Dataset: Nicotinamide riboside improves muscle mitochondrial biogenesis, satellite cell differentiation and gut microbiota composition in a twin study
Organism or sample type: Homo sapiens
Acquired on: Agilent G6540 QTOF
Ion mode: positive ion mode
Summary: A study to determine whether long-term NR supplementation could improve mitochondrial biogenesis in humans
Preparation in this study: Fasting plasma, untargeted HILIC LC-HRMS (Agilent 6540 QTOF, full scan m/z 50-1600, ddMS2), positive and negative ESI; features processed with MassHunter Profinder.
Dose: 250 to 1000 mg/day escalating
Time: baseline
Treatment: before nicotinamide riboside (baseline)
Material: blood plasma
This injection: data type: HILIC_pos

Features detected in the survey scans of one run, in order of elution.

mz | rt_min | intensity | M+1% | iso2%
283.281 | 11.56 | 5.1e2 | - | -
629.505 | 11.56 | 4.3e2 | - | -
333.300 | 11.57 | 1.1e3 | - | -
343.299 | 11.57 | 1.0e3 | - | -
453.344 | 11.57 | 7.1e2 | - | -
528.439 | 11.57 | 5.5e2 | - | -
114.055 | 11.58 | 1.0e3 | - | -
371.326 | 11.58 | 7.6e2 | - | -
138.105 | 11.58 | 7.2e2 | - | -
251.185 | 11.58 | 6.5e2 | - | -
256.173 | 11.58 | 6.4e2 | - | -
484.399 | 11.58 | 4.5e2 | - | -
235.131 | 11.58 | 4.3e2 | - | -
309.225 | 11.59 | 6.5e2 | - | -
154.086 | 11.59 | 4.3e2 | - | -
243.207 | 11.60 | 9.6e2 | - | -
289.293 | 11.60 | 7.5e2 | - | -
223.216 | 11.60 | 6.4e2 | - | -
150.077 | 11.60 | 5.2e2 | - | -
392.292 | 11.60 | 4.6e2 | - | -
171.103 | 11.60 | 4.2e2 | - | -
209.163 | 11.61 | 6.3e2 | - | -
131.163 | 11.61 | 5.0e2 | - | -
167.155 | 11.61 | 4.9e2 | - | -
227.212 | 11.61 | 4.8e2 | - | -
170.117 | 11.61 | 4.1e2 | - | -
224.129 | 11.62 | 6.6e2 | - | -
369.347 | 11.62 | 5.4e2 | - | -
318.024 | 11.62 | 5.1e2 | - | -
178.124 | 11.62 | 4.6e2 | - | -
182.134 | 11.62 | 3.9e2 | - | -
171.148 | 11.63 | 6.8e2 | - | -
255.204 | 11.63 | 5.3e2 | - | -
924.014 | 11.63 | 5.0e2 | - | -
399.356 | 11.63 | 4.3e2 | - | -
379.322 | 11.63 | 4.2e2 | - | -
367.376 | 11.63 | 4.1e2 | - | -
410.352 | 11.64 | 5.4e2 | - | -
123.055 | 11.64 | 5.3e2 | - | -
172.096 | 11.65 | 6.7e2 | - | -
313.328 | 11.65 | 6.4e2 | - | -
216.158 | 11.65 | 3.9e2 | - | -
410.369 | 11.65 | 3.8e2 | - | -
394.314 | 11.66 | 6.4e2 | - | -
396.355 | 11.66 | 6.2e2 | - | -
300.200 | 11.66 | 5.0e2 | - | -
406.203 | 11.66 | 4.6e2 | - | -
237.172 | 11.66 | 4.0e2 | - | -
337.325 | 11.68 | 8.8e2 | - | -
429.340 | 11.68 | 6.6e2 | - | -
251.155 | 11.68 | 6.5e2 | - | -
59.060 | 11.68 | 5.8e2 | - | -
243.210 | 11.68 | 4.3e2 | - | -
343.295 | 11.69 | 9.8e2 | 37 | -
322.284 | 11.69 | 8.3e2 | - | -
272.259 | 11.69 | 5.2e2 | - | -
131.081 | 11.69 | 4.3e2 | - | -
234.221 | 11.70 | 8.2e2 | - | -
181.170 | 11.70 | 7.4e2 | - | -
150.077 | 11.70 | 6.6e2 | - | -
325.206 | 11.70 | 5.8e2 | - | -
139.075 | 11.70 | 4.8e2 | - | -
211.173 | 11.70 | 4.3e2 | - | -
394.164 | 11.71 | 8.1e2 | - | -
347.313 | 11.71 | 6.9e2 | - | -
89.059 | 11.71 | 5.1e2 | - | -
716.546 | 11.71 | 4.8e2 | - | -
125.070 | 11.71 | 4.6e2 | - | -
184.144 | 11.71 | 3.9e2 | - | -
366.372 | 11.72 | 1.2e3 | - | -
225.193 | 11.72 | 4.5e2 | - | -
586.453 | 11.72 | 4.2e2 | - | -
197.126 | 11.72 | 3.9e2 | - | -
279.160 | 11.73 | 5.9e2 | - | -
566.570 | 11.73 | 5.2e2 | - | -
498.402 | 11.73 | 5.2e2 | - | -
133.075 | 11.73 | 5.1e2 | - | -
149.070 | 11.73 | 3.9e2 | - | -
243.136 | 11.74 | 8.2e2 | - | -
354.338 | 11.74 | 5.2e2 | - | -
392.287 | 11.74 | 5.2e2 | - | -
156.138 | 11.75 | 6.0e2 | - | -
128.108 | 11.75 | 5.4e2 | - | -
290.286 | 11.75 | 5.0e2 | - | -
311.184 | 11.77 | 5.8e2 | - | -
383.398 | 11.77 | 5.6e2 | - | -
313.329 | 11.77 | 5.0e2 | - | -
188.128 | 11.77 | 4.4e2 | - | -
116.071 | 11.79 | 6.6e2 | - | -
280.238 | 11.79 | 6.3e2 | - | -
711.208 | 11.79 | 6.0e2 | - | -
300.202 | 11.79 | 5.3e2 | - | -
364.306 | 11.79 | 5.2e2 | - | -
131.081 | 11.79 | 4.4e2 | - | -
244.263 | 11.79 | 3.8e2 | - | -
157.133 | 11.80 | 9.1e2 | - | -
440.381 | 11.80 | 7.6e2 | - | -
672.521 | 11.80 | 5.2e2 | - | -
155.118 | 11.80 | 4.4e2 | - | -
131.161 | 11.80 | 4.2e2 | - | -
